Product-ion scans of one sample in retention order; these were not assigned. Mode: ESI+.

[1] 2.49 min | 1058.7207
peak 487.2818 / 1 | peak 524.3729 / 6 | peak 546.3560 / 4 | peak 1047.7345 / 26 | peak 1048.7435 / 4 | peak 1055.3505 / 1 | peak 1058.7220 / 100

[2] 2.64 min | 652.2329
peak 184.0742 / 11 | peak 185.0838 / 4 | peak 560.5640 / 3 | peak 579.2026 / 3 | peak 579.2335 / 18 | peak 635.2893 / 100

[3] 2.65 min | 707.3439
peak 71.0626 / 100 | peak 184.0674 / 6 | peak 521.4406 / 2 | peak 525.1826 / 7 | peak 526.0126 / 5 | peak 637.3176 / 29 | peak 647.3405 / 5 | peak 654.3655 / 11 | peak 659.2832 / 3 | peak 660.2892 / 11

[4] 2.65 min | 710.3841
peak 74.0987 / 6 | peak 393.0969 / 1 | peak 525.1671 / 1 | peak 525.1901 / 1 | peak 581.2453 / 20 | peak 637.3026 / 43 | peak 651.3687 / 2 | peak 710.3923 / 100

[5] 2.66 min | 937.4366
peak 301.1415 / 39 | peak 659.2871 / 100 | peak 937.4390 / 93

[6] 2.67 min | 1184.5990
peak 119.0864 / 2 | peak 397.2005 / 5 | peak 411.1788 / 3 | peak 531.2744 / 100 | peak 546.3533 / 8 | peak 547.3541 / 11 | peak 548.3002 / 13 | peak 548.3569 / 5 | peak 637.3066 / 6 | peak 654.3380 / 3 | peak 1184.6088 / 64

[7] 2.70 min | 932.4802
peak 581.2413 / 10 | peak 637.3065 / 100 | peak 654.3327 / 49 | peak 932.4836 / 14

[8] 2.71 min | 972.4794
peak 525.1810 / 3 | peak 581.2447 / 19 | peak 582.2449 / 2 | peak 637.3064 / 100 | peak 638.3131 / 17 | peak 654.3333 / 42 | peak 655.3372 / 5 | peak 972.4822 / 26

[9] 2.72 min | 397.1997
peak 85.0639 / 1 | peak 107.0863 / 2 | peak 119.0863 / 33 | peak 133.0641 / 5 | peak 133.1044 / 2 | peak 135.0793 / 2 | peak 145.0983 / 1 | peak 149.0203 / 3 | peak 151.0768 / 1 | peak 173.0982 / 2 | peak 199.1149 / 1 | peak 207.0990 / 2 | peak 235.1456 / 2 | peak 245.1118 / 1 | peak 247.1223 / 2 | peak 263.1329 / 13 | peak 279.1602 / 3 | peak 295.1843 / 4 | peak 315.2356 / 1 | peak 337.1886 / 1 | peak 379.2793 / 7 | peak 397.2023 / 100

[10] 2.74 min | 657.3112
peak 527.1844 / 3 | peak 528.1878 / 5 | peak 581.2440 / 5 | peak 582.2477 / 3 | peak 583.2474 / 9 | peak 584.2499 / 28 | peak 637.3046 / 10 | peak 638.3078 / 8 | peak 639.3026 / 3 | peak 640.3135 / 100

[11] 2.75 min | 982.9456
peak 546.3579 / 3 | peak 581.2524 / 16 | peak 582.2523 / 2 | peak 637.2987 / 87 | peak 638.3004 / 7 | peak 638.3255 / 4 | peak 654.3280 / 24 | peak 655.3287 / 5 | peak 659.2874 / 5 | peak 660.2943 / 4 | peak 675.2594 / 100 | peak 676.2453 / 10 | peak 982.9437 / 57

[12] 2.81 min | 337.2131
peak 59.0626 / 100 | peak 337.2130 / 58

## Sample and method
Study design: Aedes albopictus were reared under short-day (diapause-inducing) or long-day (diapause-averting) photoperiod. Eggs were snap-frozen 11 days after oviposition. The study compares metabolomic and lipidomic profiles of diapausing and non-diapausing eggs.
Material: pooled human plasma standard
Run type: standard
Method: QTOF positive mode
Title: Metabolomics Workbench ST000722 - GNPS - Metabolomics of Diapause in Aedes albopictus
Accession: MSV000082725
